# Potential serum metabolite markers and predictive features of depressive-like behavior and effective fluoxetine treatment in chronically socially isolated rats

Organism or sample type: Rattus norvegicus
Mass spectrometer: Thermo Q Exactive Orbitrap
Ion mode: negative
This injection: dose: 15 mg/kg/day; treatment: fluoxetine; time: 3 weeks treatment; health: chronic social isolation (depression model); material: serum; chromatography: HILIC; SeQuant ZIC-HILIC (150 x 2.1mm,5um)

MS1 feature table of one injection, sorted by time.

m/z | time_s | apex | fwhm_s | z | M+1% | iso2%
242.0521 | 816 | 3.4e4 | 63 | - | - | -
70.1474 | 816 | 1.8e4 | 10 | - | - | -
211.9141 | 816 | 1.5e4 | 40 | - | - | -
89.0475 | 819 | 8.5e4 | 79 | - | - | -
162.8401 | 819 | 1.5e4 | 30 | - | - | -
652.7840 | 819 | 1.1e4 | 13 | - | - | -
272.1614 | 819 | 1.1e4 | 13 | - | - | -
244.0940 | 819 | 1.1e4 | 16 | - | - | -
127.0045 | 819 | 8.1e3 | 36 | - | - | -
80.9172 | 819 | 7.3e3 | 17 | - | - | -
101.0254 | 822 | 4.8e5 | 30 | - | - | -
775.3615 | 822 | 2.8e5 | 13 | 2 | 80 | -
126.9372 | 822 | 2.6e5 | 43 | - | - | -
110.9866 | 822 | 3.5e4 | 50 | - | - | -
162.8950 | 822 | 2.2e4 | 79 | - | - | -
160.8979 | 822 | 2.1e4 | 79 | - | - | -
187.0087 | 822 | 1.6e4 | 56 | - | - | -
235.9538 | 822 | 9.5e3 | 46 | - | - | -
84.9436 | 822 | 8.9e3 | 23 | - | - | -
61.9882 | 826 | 4.5e5 | 92 | - | - | -
258.0386 | 826 | 1.0e5 | 13 | - | - | -
215.0334 | 826 | 5.6e4 | 63 | - | - | -
119.9483 | 826 | 3.6e4 | 60 | - | - | -
161.0578 | 826 | 3.3e4 | 13 | - | - | -
160.8431 | 826 | 2.0e4 | 26 | - | - | -
180.8796 | 826 | 1.5e4 | 27 | - | - | -
178.9212 | 826 | 1.4e4 | 43 | - | - | -
405.0006 | 826 | 1.1e4 | 56 | - | - | -
213.9112 | 826 | 1.0e4 | 50 | - | - | -
151.0524 | 826 | 9.1e3 | 26 | - | - | -
136.0163 | 826 | 8.6e3 | 46 | - | - | -
185.0131 | 829 | 3.0e4 | 63 | - | - | -
238.9498 | 829 | 1.5e4 | 106 | - | - | -
259.1198 | 829 | 1.3e4 | 30 | - | - | -
240.9468 | 829 | 9.9e3 | 86 | - | - | -
75.9666 | 829 | 8.4e3 | 79 | - | - | -
125.0369 | 829 | 7.9e3 | 50 | - | - | -
157.0880 | 829 | 7.7e3 | 109 | - | - | -
103.0411 | 832 | 5.0e5 | 43 | - | - | -
333.0593 | 832 | 3.0e5 | 13 | - | - | -
243.9681 | 832 | 3.6e4 | 99 | - | - | -
183.0055 | 832 | 1.8e4 | 129 | - | - | -
77.0155 | 832 | 1.5e4 | 26 | - | - | -
204.0485 | 832 | 1.4e4 | 46 | - | - | -
230.0647 | 832 | 1.0e4 | 17 | - | - | -
550.0899 | 832 | 9.4e3 | 33 | - | - | -
123.0627 | 832 | 9.3e3 | 53 | - | - | -
160.0624 | 832 | 8.3e3 | 36 | - | - | -
380.2569 | 832 | 7.5e3 | 43 | - | - | -
131.0725 | 836 | 1.3e5 | 122 | - | - | -
356.0987 | 836 | 5.3e4 | 10 | - | - | -
438.0756 | 836 | 4.7e4 | 23 | - | - | -
78.9577 | 836 | 3.2e4 | 13 | - | - | -
302.1243 | 836 | 3.2e4 | 17 | - | - | -
448.0314 | 836 | 2.0e4 | 17 | - | - | -
165.9069 | 836 | 1.2e4 | 69 | - | - | -
559.2038 | 839 | 4.7e5 | 13 | 1 | 18 | -
370.0883 | 839 | 3.1e5 | 20 | 1 | 11 | -
346.1272 | 839 | 2.4e5 | 17 | 1 | 12 | -
627.1915 | 839 | 8.4e4 | 17 | 1 | 21 | -
89.0029 | 839 | 8.4e4 | 73 | - | - | -
292.0723 | 839 | 7.3e4 | 20 | - | - | -
168.0440 | 839 | 6.1e4 | 13 | - | - | -
816.3070 | 839 | 5.9e4 | 13 | - | - | -
89.0482 | 839 | 5.7e4 | 20 | - | - | -
319.0910 | 839 | 5.5e4 | 20 | - | - | -
75.5269 | 839 | 4.6e4 | 13 | - | - | -
152.9969 | 839 | 4.5e4 | 13 | - | - | -
78.9584 | 839 | 3.8e4 | 20 | - | - | -
171.0074 | 839 | 3.3e4 | 20 | - | - | -
148.0449 | 839 | 2.2e4 | 33 | - | - | -
294.0690 | 839 | 2.1e4 | 13 | - | - | -
243.0275 | 839 | 2.1e4 | 13 | - | - | -
89.0432 | 839 | 1.9e4 | 76 | - | - | -
425.9636 | 839 | 1.6e4 | 13 | - | - | -
188.9214 | 839 | 1.5e4 | 23 | - | - | -
243.0771 | 839 | 1.5e4 | 13 | - | - | -
60.5210 | 839 | 1.5e4 | 13 | - | - | -
215.0105 | 839 | 1.1e4 | 99 | - | - | -
181.0615 | 839 | 9.7e3 | 26 | - | - | -
236.1059 | 839 | 9.5e3 | 33 | - | - | -
261.0591 | 839 | 8.4e3 | 20 | - | - | -
128.0729 | 839 | 8.3e3 | 40 | - | - | -
265.1477 | 839 | 7.5e3 | 89 | - | - | -
237.0617 | 839 | 7.5e3 | 43 | - | - | -
201.0387 | 842 | 4.9e5 | 36 | 1 | 7 | 1
163.9092 | 842 | 2.4e4 | 36 | - | - | -
414.1143 | 842 | 2.0e4 | 23 | - | - | -
186.9236 | 842 | 1.7e4 | 26 | - | - | -
402.0254 | 842 | 1.2e4 | 17 | - | - | -
199.0230 | 842 | 1.2e4 | 53 | - | - | -
386.0628 | 842 | 1.2e4 | 17 | - | - | -
210.0706 | 842 | 1.1e4 | 132 | - | - | -
174.0570 | 842 | 7.1e3 | 50 | - | - | -
155.8753 | 845 | 2.0e5 | 80 | - | - | -
71.0139 | 845 | 1.5e5 | 20 | 1 | 5 | -
157.8731 | 845 | 9.9e4 | 80 | - | - | -
194.9248 | 845 | 3.6e4 | 17 | - | - | -
159.8705 | 845 | 3.2e4 | 60 | - | - | -
661.8077 | 845 | 2.2e4 | 23 | - | - | -
336.8584 | 845 | 1.8e4 | 17 | - | - | -
482.1012 | 845 | 1.6e4 | 23 | - | - | -
506.0628 | 845 | 1.4e4 | 27 | - | - | -
227.0665 | 845 | 9.2e3 | 90 | - | - | -
152.0029 | 845 | 8.4e3 | 27 | - | - | -
802.5608 | 845 | 8.1e3 | 43 | - | - | -
121.0421 | 845 | 7.5e3 | 40 | - | - | -
235.9264 | 849 | 3.3e5 | 13 | - | - | -
352.8534 | 849 | 4.1e4 | 20 | - | - | -
146.9245 | 849 | 4.0e4 | 116 | - | - | -
187.9426 | 849 | 3.6e4 | 30 | - | - | -
207.9317 | 849 | 3.2e4 | 23 | - | - | -
233.9306 | 849 | 3.0e4 | 26 | - | - | -
98.9078 | 849 | 2.3e4 | 43 | - | - | -
348.8592 | 849 | 1.9e4 | 30 | - | - | -
661.3060 | 849 | 1.6e4 | 27 | - | - | -
249.9418 | 849 | 1.5e4 | 27 | - | - | -
148.9198 | 849 | 1.3e4 | 132 | - | - | -
101.0254 | 852 | 4.7e5 | 23 | - | - | -
89.0019 | 852 | 6.8e4 | 73 | - | - | -
127.0040 | 852 | 8.5e3 | 40 | - | - | -
61.9883 | 855 | 4.7e5 | 13 | - | - | -
129.9769 | 855 | 7.3e4 | 106 | - | - | -
221.0127 | 855 | 5.6e4 | 47 | - | - | -
237.0554 | 855 | 5.0e4 | 13 | - | - | -
224.9997 | 855 | 3.8e4 | 73 | - | - | -
711.8299 | 855 | 3.4e4 | 20 | 2 | 79 | -
220.0079 | 855 | 2.5e4 | 33 | - | - | -
262.9894 | 855 | 2.3e4 | 43 | - | - | -
292.9865 | 855 | 2.2e4 | 53 | - | - | -
195.9927 | 855 | 2.0e4 | 40 | - | - | -
194.1040 | 855 | 1.9e4 | 145 | - | - | -
164.0364 | 855 | 1.0e4 | 218 | - | - | -
177.0129 | 855 | 1.0e4 | 53 | - | - | -
112.0055 | 855 | 9.4e3 | 119 | - | - | -
80.9172 | 855 | 8.9e3 | 27 | - | - | -
253.0928 | 855 | 8.3e3 | 23 | - | - | -
101.0255 | 859 | 4.1e5 | 27 | - | - | -
86.0002 | 859 | 1.9e5 | 50 | - | - | -
89.0472 | 859 | 8.1e4 | 36 | - | - | -
89.0038 | 859 | 3.6e4 | 13 | - | - | -
80.9752 | 859 | 1.4e4 | 60 | - | - | -
187.0087 | 859 | 1.4e4 | 43 | - | - | -
306.9993 | 859 | 1.0e4 | 60 | - | - | -
428.9615 | 859 | 9.5e3 | 37 | - | - | -
384.9354 | 859 | 8.1e3 | 60 | - | - | -
472.9878 | 859 | 7.7e3 | 30 | - | - | -
172.0625 | 859 | 7.6e3 | 119 | - | - | -
75.0090 | 862 | 3.8e5 | 10 | - | - | -
337.0127 | 862 | 1.3e4 | 43 | - | - | -
154.9485 | 862 | 1.1e4 | 43 | - | - | -
234.9549 | 862 | 1.1e4 | 112 | - | - | -
127.0043 | 862 | 8.1e3 | 66 | - | - | -
227.1154 | 865 | 2.4e5 | 13 | 1 | 10 | -
294.1128 | 865 | 7.1e4 | 13 | - | - | -
352.8535 | 865 | 2.2e4 | 17 | - | - | -
258.9156 | 865 | 2.2e4 | 76 | - | - | -
360.9739 | 865 | 1.7e4 | 50 | - | - | -
114.0291 | 865 | 9.0e3 | 93 | - | - | -
118.0061 | 865 | 8.3e3 | 92 | - | - | -
192.9335 | 865 | 8.1e3 | 37 | - | - | -
89.0025 | 869 | 8.7e4 | 23 | - | - | -
89.0162 | 869 | 4.6e4 | 27 | - | - | -
121.0056 | 869 | 1.0e4 | 102 | - | - | -
368.9498 | 869 | 8.9e3 | 20 | - | - | -
215.0334 | 872 | 5.3e4 | 112 | - | - | -
242.0521 | 872 | 3.9e4 | 112 | - | - | -
162.8949 | 872 | 2.1e4 | 33 | - | - | -
77.0157 | 872 | 9.7e3 | 56 | - | - | -
100.9345 | 872 | 8.6e3 | 30 | - | - | -
132.8691 | 875 | 3.8e5 | 43 | - | - | -
269.0253 | 875 | 1.1e4 | 79 | - | - | -
126.9063 | 875 | 9.7e3 | 106 | - | - | -
394.8901 | 875 | 7.5e3 | 30 | - | - | -
221.9739 | 879 | 4.6e4 | 16 | - | - | -
326.9034 | 879 | 1.3e4 | 53 | - | - | -
144.9245 | 879 | 7.3e3 | 20 | - | - | -
129.0570 | 882 | 4.2e5 | 56 | - | - | -
224.0780 | 882 | 9.7e4 | 16 | - | - | -
268.1036 | 882 | 6.1e4 | 13 | - | - | -
214.0494 | 882 | 4.9e4 | 13 | - | - | -
199.9791 | 882 | 2.2e4 | 16 | - | - | -
131.0838 | 882 | 1.8e4 | 23 | - | - | -
324.9238 | 882 | 1.2e4 | 63 | - | - | -
241.0682 | 882 | 1.1e4 | 16 | - | - | -
282.9580 | 882 | 8.1e3 | 16 | - | - | -
197.1049 | 885 | 2.4e4 | 13 | - | - | -
128.0543 | 885 | 8.4e3 | 152 | - | - | -
218.9826 | 885 | 7.9e3 | 70 | - | - | -
89.0340 | 889 | 4.0e4 | 79 | - | - | -
232.9756 | 889 | 1.0e4 | 99 | - | - | -
122.8997 | 889 | 7.6e3 | 50 | - | - | -
134.8662 | 892 | 2.6e5 | 116 | - | - | -
136.8644 | 892 | 1.2e5 | 119 | - | - | -
73.9707 | 892 | 1.1e5 | 168 | - | - | -
258.1458 | 892 | 8.4e4 | 17 | 1 | 10 | -
144.9605 | 892 | 3.8e4 | 122 | - | - | -
138.8613 | 892 | 1.9e4 | 129 | - | - | -
150.9926 | 892 | 1.1e4 | 60 | - | - | -
253.1194 | 892 | 8.8e3 | 33 | - | - | -
